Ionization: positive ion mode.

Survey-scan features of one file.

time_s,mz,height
158,790.076,4.9e3
159,790.242,5.5e3
159,790.408,5.1e3
159,363.208,4.7e3
159,503.008,4.8e3
159,502.759,7.6e3
159,538.487,7.1e3
159,538.692,5.9e3
159,538.289,5.6e3
159,588.342,4.5e3
160,371.228,2.6e4
160,593.712,9.3e3
160,409.182,6.7e3
160,742.135,6.4e3
160,495.260,6.3e3
160,257.975,5.8e3
160,495.092,4.5e3
160,372.227,4.5e3
160,593.907,1.5e4
160,594.109,1.3e4
160,594.310,9.5e3
160,519.763,8.3e3
160,705.939,5.5e3
160,667.093,2.2e4
160,666.845,1.7e4
160,368.698,1.3e4
160,494.272,1.0e4
160,494.019,7.9e3
160,706.230,5.8e3
160,658.356,5.2e3
160,706.370,5.0e3
161,699.355,1.3e4
161,699.107,8.7e3
161,533.292,8.0e3
161,667.593,7.5e3
161,706.080,5.8e3
161,272.186,1.7e4
161,377.145,1.7e4
161,399.126,8.8e3
161,336.195,4.5e3
161,215.125,8.8e3
162,147.091,1.2e4
162,328.160,9.9e3
162,335.615,7.1e3
162,395.216,6.0e3
162,717.867,5.6e3
162,219.108,4.5e3
162,766.359,1.6e4
162,766.759,1.5e4
162,787.370,1.4e4
162,506.623,1.3e4
162,787.620,1.1e4
162,766.960,9.9e3
162,630.100,9.0e3
162,767.163,5.8e3
162,330.201,5.6e3
162,770.420,4.6e3
162,830.801,4.6e3
162,948.210,3.9e4
162,758.574,3.0e4
162,948.964,2.7e4
162,766.559,1.9e4
162,947.960,1.5e4
162,461.266,1.0e4
162,957.949,9.7e3
162,461.013,9.5e3
162,793.381,7.7e3
162,830.395,7.7e3
162,830.596,7.3e3
162,630.298,7.3e3
162,766.162,6.4e3
162,830.196,6.4e3
162,507.299,6.1e3
162,793.185,6.0e3
162,629.897,5.7e3
162,958.451,5.4e3
162,763.365,4.9e3
163,759.768,1.2e4
163,957.695,8.1e3
163,549.748,4.5e3
163,749.122,1.8e4
163,402.746,1.1e4
163,506.271,4.9e3
163,450.399,4.8e3
163,540.683,4.6e3
163,749.371,2.4e4
163,477.230,2.2e4
163,511.508,1.2e4
163,681.672,6.9e3
163,472.277,6.7e3
163,998.823,5.9e3
164,511.759,1.2e4
164,736.364,5.2e3
164,622.325,4.8e3
164,491.932,1.2e4
164,737.390,6.1e3
164,638.596,5.8e3
164,736.163,5.1e3
164,638.843,4.5e3
164,585.269,1.2e4
